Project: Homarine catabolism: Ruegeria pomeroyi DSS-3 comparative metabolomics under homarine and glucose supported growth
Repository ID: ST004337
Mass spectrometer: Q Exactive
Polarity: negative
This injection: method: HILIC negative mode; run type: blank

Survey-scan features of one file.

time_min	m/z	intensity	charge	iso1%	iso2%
24.32	258.0997	6.1e4	-	-	-
24.34	122.0236	3.0e5	-	-	-
24.34	121.0279	1.1e5	-	-	-
24.34	66.0336	8.7e4	-	-	-
24.34	157.0108	8.2e4	-	-	-
24.34	82.9597	7.7e4	-	-	-
24.35	195.0517	2.2e5	-	-	-
24.35	201.0412	9.3e4	-	-	-
24.35	101.9820	9.3e4	-	-	-
24.35	211.0467	8.5e4	-	-	-
24.35	151.0378	8.1e4	-	-	-
24.35	169.0511	7.3e4	-	-	-
24.37	92.0493	1.5e5	-	-	-
24.37	107.0368	1.0e5	-	-	-
24.37	68.0241	1.0e5	-	-	-
24.37	156.0558	7.2e4	-	-	-
24.37	265.0940	7.1e4	-	-	-
24.37	95.0319	5.7e4	-	-	-
24.37	308.1000	5.6e4	-	-	-
24.38	132.0192	3.3e5	-	-	-
24.38	106.0157	1.6e5	-	-	-
24.38	188.0459	1.4e5	-	-	-
24.38	114.0378	1.2e5	-	-	-
24.38	87.0268	1.1e5	-	-	-
24.38	181.0359	1.1e5	-	-	-
24.38	204.0773	8.3e4	-	-	-
24.38	172.0356	7.5e4	-	-	-
24.38	229.0728	6.7e4	-	-	-
24.38	181.0247	5.4e4	-	-	-
24.40	194.0565	3.4e5	-	-	-
24.40	123.0300	3.1e5	-	-	-
24.40	209.0675	2.8e5	-	-	-
24.40	221.0676	2.5e5	-	-	-
24.40	112.0504	2.4e5	-	-	-
24.40	85.0282	1.9e5	-	-	-
24.40	184.0356	1.4e5	-	-	-
24.40	183.0516	1.3e5	-	-	-
24.40	147.0554	1.2e5	-	-	-
24.40	211.0832	1.2e5	-	-	-
24.40	194.0677	1.1e5	-	-	-
24.40	213.0728	1.0e5	-	-	-
24.40	247.0836	9.9e4	-	-	-
24.40	154.0501	6.5e4	-	-	-
24.40	162.0493	5.3e4	-	-	-
24.41	61.0166	2.4e5	-	-	-
24.41	142.0399	1.7e5	-	-	-
24.41	96.0442	1.5e5	-	-	-
24.41	163.0252	1.2e5	-	-	-
24.41	229.0838	1.1e5	-	-	-
24.41	120.0317	8.0e4	-	-	-
24.41	265.0577	7.2e4	-	-	-
24.43	109.0143	1.6e5	-	-	-
24.43	166.0535	1.1e5	-	-	-
24.43	121.0278	1.1e5	-	-	-
24.43	127.0389	5.9e4	-	-	-
24.44	106.0160	1.7e5	-	-	-
24.44	129.0910	1.3e5	-	-	-
24.44	131.0451	1.2e5	-	-	-
24.44	93.0194	1.2e5	-	-	-
24.44	131.0087	9.9e4	-	-	-
24.44	167.0646	9.2e4	-	-	-
24.44	119.0431	6.2e4	-	-	-
24.44	245.0676	6.1e4	-	-	-
24.44	164.9385	6.0e4	-	-	-
24.44	123.3937	5.1e4	-	-	-
24.46	138.0186	2.0e5	-	-	-
24.46	99.0551	1.6e5	-	-	-
24.46	267.0736	1.0e5	-	-	-
24.46	223.0468	8.8e4	-	-	-
24.46	139.0332	7.7e4	-	-	-
24.46	169.0722	7.2e4	-	-	-
24.47	115.0752	2.6e5	-	-	-
24.47	108.0272	2.3e5	-	-	-
24.47	184.0720	1.6e5	-	-	-
24.47	227.3165	1.2e5	-	-	-
24.47	95.0602	1.2e5	-	-	-
24.47	84.9894	8.3e4	-	-	-
24.47	214.0818	8.1e4	-	-	-
24.47	240.0890	6.2e4	-	-	-
24.47	160.0143	5.3e4	-	-	-
24.47	231.0521	4.5e4	-	-	-
24.49	67.0006	1.3e5	-	-	-
24.49	255.2329	1.3e5	-	-	-
24.49	61.0087	1.3e5	-	-	-
24.49	156.0293	1.2e5	-	-	-
24.49	203.0932	1.0e5	-	-	-
24.49	156.9073	9.1e4	-	-	-
24.49	278.0892	9.0e4	-	-	-
24.49	230.1044	8.2e4	-	-	-
24.49	170.0460	6.7e4	-	-	-
24.50	192.0408	2.4e5	-	-	-
24.50	114.0297	1.6e5	-	-	-
24.50	146.0456	1.1e5	-	-	-
24.50	175.0253	1.1e5	-	-	-
24.50	73.0395	8.7e4	-	-	-
24.50	123.0077	8.2e4	-	-	-
24.50	124.0587	7.9e4	-	-	-
24.52	101.0231	3.2e5	-	-	-
24.52	115.0389	2.3e5	-	-	-
24.52	159.0402	1.6e5	-	-	-
24.52	153.0408	1.6e5	-	-	-
24.52	108.0079	1.1e5	-	-	-
24.52	199.0723	8.7e4	-	-	-
24.52	143.0088	8.5e4	-	-	-
24.52	180.0601	8.2e4	-	-	-
24.52	124.0222	8.1e4	-	-	-
24.52	197.0563	7.8e4	-	-	-
24.54	126.0379	1.9e5	-	-	-
24.54	151.0696	1.0e5	-	-	-
24.55	102.0548	1.9e5	-	-	-
24.55	121.0279	1.1e5	-	-	-
24.55	172.0355	1.1e5	-	-	-
24.55	144.0404	7.5e4	-	-	-
24.55	221.1041	5.1e4	-	-	-
24.57	89.0231	2.0e5	-	-	-
24.57	117.0294	1.6e5	-	-	-
24.57	152.0343	1.1e5	-	-	-
24.57	124.0267	1.0e5	-	-	-
24.57	222.0627	8.2e4	-	-	-
24.57	95.0319	7.9e4	-	-	-
24.58	61.9881	1.7e5	-	-	-
24.58	124.9981	1.3e5	-	-	-
24.58	131.0238	7.9e4	-	-	-
24.58	204.0409	7.8e4	-	-	-
24.58	255.0732	6.6e4	-	-	-
24.58	274.0946	6.3e4	-	-	-
24.58	118.0498	6.2e4	-	-	-
24.58	253.0941	5.3e4	-	-	-
24.60	237.0626	1.2e5	-	-	-
24.60	305.1003	6.1e4	-	-	-
24.62	224.0674	9.7e4	-	-	-
24.62	239.0783	8.9e4	-	-	-
24.63	165.0409	3.4e5	-	-	-
24.63	147.0302	3.1e5	-	-	-
24.63	96.0191	2.9e5	-	-	-
24.63	121.0032	2.2e5	-	-	-
24.63	94.0398	1.7e5	-	-	-
24.63	147.0190	1.4e5	-	-	-
24.63	118.0134	1.2e5	-	-	-
24.63	151.0332	1.1e5	-	-	-
24.63	251.0785	1.1e5	-	-	-
24.63	63.9612	9.1e4	-	-	-
24.63	79.0163	8.6e4	-	-	-
24.63	119.0477	8.1e4	-	-	-
24.63	140.0536	7.8e4	-	-	-
24.63	208.0359	7.1e4	-	-	-
24.63	249.0629	7.0e4	-	-	-
24.65	144.0292	2.9e5	-	-	-
24.65	71.0126	2.8e5	-	-	-
24.65	123.0300	2.8e5	-	-	-
24.65	141.0659	1.8e5	-	-	-
24.65	128.0090	1.7e5	-	-	-
24.65	119.0352	1.4e5	-	-	-
24.65	185.0562	1.4e5	-	-	-
24.65	178.0726	1.4e5	-	-	-
24.65	131.0452	1.3e5	-	-	-
24.65	169.0723	7.2e4	-	-	-
24.66	166.0250	2.4e5	-	-	-
24.66	128.0454	1.8e5	-	-	-
24.66	75.0187	1.1e5	-	-	-
24.66	276.0738	6.7e4	-	-	-
24.68	140.0091	8.8e4	-	-	-
24.68	156.9074	8.0e4	-	-	-
24.69	79.0289	2.9e5	-	-	-
24.69	124.0392	2.0e5	-	-	-
24.69	92.0129	1.9e5	-	-	-
24.69	198.0514	1.8e5	-	-	-
24.69	125.0457	1.1e5	-	-	-
24.69	64.0054	1.0e5	-	-	-
24.69	256.0839	8.8e4	-	-	-
24.69	82.9597	6.8e4	-	-	-
24.69	259.0950	6.3e4	-	-	-
24.71	156.0405	3.4e5	-	-	-
24.71	183.0404	2.0e5	-	-	-
24.71	117.0446	1.3e5	-	-	-
24.71	186.0513	1.2e5	-	-	-
24.71	158.0563	7.5e4	-	-	-
24.71	179.0648	6.3e4	-	-	-
24.71	119.0432	5.8e4	-	-	-
24.73	136.0142	3.3e5	-	-	-
24.73	154.0248	2.8e5	-	-	-
24.73	181.0723	2.6e5	-	-	-
24.73	207.0518	2.2e5	-	-	-
24.73	148.0142	2.0e5	-	-	-
24.73	106.0158	1.8e5	-	-	-
24.73	210.0516	1.6e5	-	-	-
24.73	178.0250	1.4e5	-	-	-
24.73	112.0266	1.4e5	-	-	-
24.73	144.0193	1.3e5	-	-	-
24.73	162.0412	9.2e4	-	-	-
24.73	197.0562	8.8e4	-	-	-
24.73	82.0479	8.8e4	-	-	-
24.73	139.0332	8.6e4	-	-	-
24.73	226.0472	7.4e4	-	-	-
24.73	206.0758	5.6e4	-	-	-
24.74	96.0316	2.1e5	-	-	-
24.74	142.0612	1.7e5	-	-	-
24.74	108.0079	1.0e5	-	-	-
24.74	283.0686	8.0e4	-	-	-
24.74	150.0492	7.7e4	-	-	-
